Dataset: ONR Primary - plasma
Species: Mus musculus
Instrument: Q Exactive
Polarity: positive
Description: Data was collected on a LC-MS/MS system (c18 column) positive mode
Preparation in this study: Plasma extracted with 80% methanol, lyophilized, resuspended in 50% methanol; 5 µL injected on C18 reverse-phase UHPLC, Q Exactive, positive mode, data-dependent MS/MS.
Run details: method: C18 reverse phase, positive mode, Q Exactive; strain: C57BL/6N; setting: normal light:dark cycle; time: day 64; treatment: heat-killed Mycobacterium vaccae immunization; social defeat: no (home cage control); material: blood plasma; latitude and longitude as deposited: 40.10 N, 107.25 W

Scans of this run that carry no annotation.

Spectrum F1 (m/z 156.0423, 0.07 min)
dominant [above 70% of base peak]: 156.0423
major [30-70%]: 113.9635
minor [10-30%]: 74.0967,72.9374
trace [below 10%]: 131.9744,130.0628,115.9643,90.9477

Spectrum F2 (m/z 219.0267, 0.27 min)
dominant [above 70% of base peak]: 159.0505,82.9450
major [30-70%]: 177.0610
minor [10-30%]: 98.9754,90.9765,85.0285,62.9821
trace [below 10%]: 202.0556,116.9858,86.9930

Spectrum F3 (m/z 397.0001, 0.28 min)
dominant [above 70% of base peak]: 396.9966
minor [10-30%]: 280.0919,96.9218
trace [below 10%]: 338.9957,221.0182,215.9643,140.0680,112.8958,104.1071,80.9479

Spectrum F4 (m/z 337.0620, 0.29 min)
dominant [above 70% of base peak]: 337.0616
major [30-70%]: 204.0244
minor [10-30%]: 279.0560,203.0766,175.0455,132.0032
trace [below 10%]: 247.0667,217.0560,146.0189,138.0525

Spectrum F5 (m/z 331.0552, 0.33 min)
dominant [above 70% of base peak]: 331.0516,287.0547
major [30-70%]: 243.0652,225.0547,56.9653
minor [10-30%]: 305.0652,269.0443,261.0758,199.0754
trace [below 10%]: 164.0233

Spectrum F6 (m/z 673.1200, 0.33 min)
dominant [above 70% of base peak]: 337.0620,315.0796
major [30-70%]: 381.0264
minor [10-30%]: 204.0242
trace [below 10%]: 316.0830,279.0555,247.0662,217.0554,203.0763,199.9907

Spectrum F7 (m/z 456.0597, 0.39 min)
dominant [above 70% of base peak]: 331.0450
major [30-70%]: 287.0545
minor [10-30%]: 305.0661,243.0651,225.0556
trace [below 10%]: 349.0542,332.0479,269.0451,261.0760,199.0754

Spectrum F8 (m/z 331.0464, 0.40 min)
dominant [above 70% of base peak]: 331.0495,287.0548,225.0547
major [30-70%]: 305.0650,269.0443,243.0652,56.9653
minor [10-30%]: 261.0751,199.0753,164.0229

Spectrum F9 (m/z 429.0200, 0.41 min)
dominant [above 70% of base peak]: 331.0447
major [30-70%]: 287.0544,136.0618
minor [10-30%]: 305.0658,269.0436,243.0652,225.0552
trace [below 10%]: 199.0751,137.0652,56.9653

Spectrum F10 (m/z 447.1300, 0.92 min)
dominant [above 70% of base peak]: 261.0543
major [30-70%]: 279.0648
minor [10-30%]: 447.1317,313.3027
trace [below 10%]: 295.2881,210.0440,64.9689,61.9371,52.0246

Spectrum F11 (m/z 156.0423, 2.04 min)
dominant [above 70% of base peak]: 156.0419
minor [10-30%]: 113.9639,74.0966,72.9374
trace [below 10%]: 131.9738,130.9878,130.0632,115.9635,90.9472

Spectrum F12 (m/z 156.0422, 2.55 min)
dominant [above 70% of base peak]: 156.0421
major [30-70%]: 113.9638,72.9374
minor [10-30%]: 90.9476,74.0967
trace [below 10%]: 131.9739,114.9650,108.0368,56.9653

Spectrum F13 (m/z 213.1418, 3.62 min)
dominant [above 70% of base peak]: 213.1420
minor [10-30%]: 145.0429,129.0477
trace [below 10%]: 195.1310,191.0592,164.8064,131.0277,110.8482,91.9122,83.0295

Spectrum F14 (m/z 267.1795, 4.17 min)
dominant [above 70% of base peak]: 267.1790
minor [10-30%]: 207.1470,83.0218
trace [below 10%]: 81.9961

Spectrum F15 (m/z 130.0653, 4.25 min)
dominant [above 70% of base peak]: 130.0651
trace [below 10%]: 125.9608,107.9502,97.0076,88.9526,87.0041,74.0967,72.9373,71.9520,71.9296

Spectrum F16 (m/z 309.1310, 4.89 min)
dominant [above 70% of base peak]: 309.1311
trace [below 10%]: 297.3551,220.7687,131.0018,58.9552

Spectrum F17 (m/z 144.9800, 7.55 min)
dominant [above 70% of base peak]: 121.9661
minor [10-30%]: 103.9556,62.9295
trace [below 10%]: 144.9821

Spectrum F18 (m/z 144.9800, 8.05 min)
dominant [above 70% of base peak]: 121.9661
minor [10-30%]: 103.9555,62.9294
trace [below 10%]: 144.9821

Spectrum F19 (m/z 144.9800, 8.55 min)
dominant [above 70% of base peak]: 121.9661
minor [10-30%]: 103.9555,62.9294
trace [below 10%]: 144.9821

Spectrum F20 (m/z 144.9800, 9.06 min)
dominant [above 70% of base peak]: 121.9661
minor [10-30%]: 103.9556,62.9295
trace [below 10%]: 144.9822

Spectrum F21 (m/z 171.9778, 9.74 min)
dominant [above 70% of base peak]: 116.9718
minor [10-30%]: 139.9879,89.0711
trace [below 10%]: 171.9780,167.1595,148.9617,106.1179,98.9612,77.0316,57.9352

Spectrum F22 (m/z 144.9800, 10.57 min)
dominant [above 70% of base peak]: 121.9660
minor [10-30%]: 103.9557,62.9294
trace [below 10%]: 120.9648,65.0947

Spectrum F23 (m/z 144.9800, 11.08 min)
dominant [above 70% of base peak]: 121.9661
minor [10-30%]: 103.9557,62.9295

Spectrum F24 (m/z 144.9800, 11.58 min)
dominant [above 70% of base peak]: 121.9662
minor [10-30%]: 103.9556,62.9295
trace [below 10%]: 144.9819

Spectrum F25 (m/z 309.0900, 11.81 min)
dominant [above 70% of base peak]: 268.0616
minor [10-30%]: 229.0148,227.0353
trace [below 10%]: 309.0876,228.0195,210.0092,186.9932,169.9888,138.9926,90.9767

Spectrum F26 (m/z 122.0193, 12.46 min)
dominant [above 70% of base peak]: 122.0192
minor [10-30%]: 97.0076,90.9478,72.9374
trace [below 10%]: 116.9662,104.0085,103.9556,99.0031,78.9972,62.9294
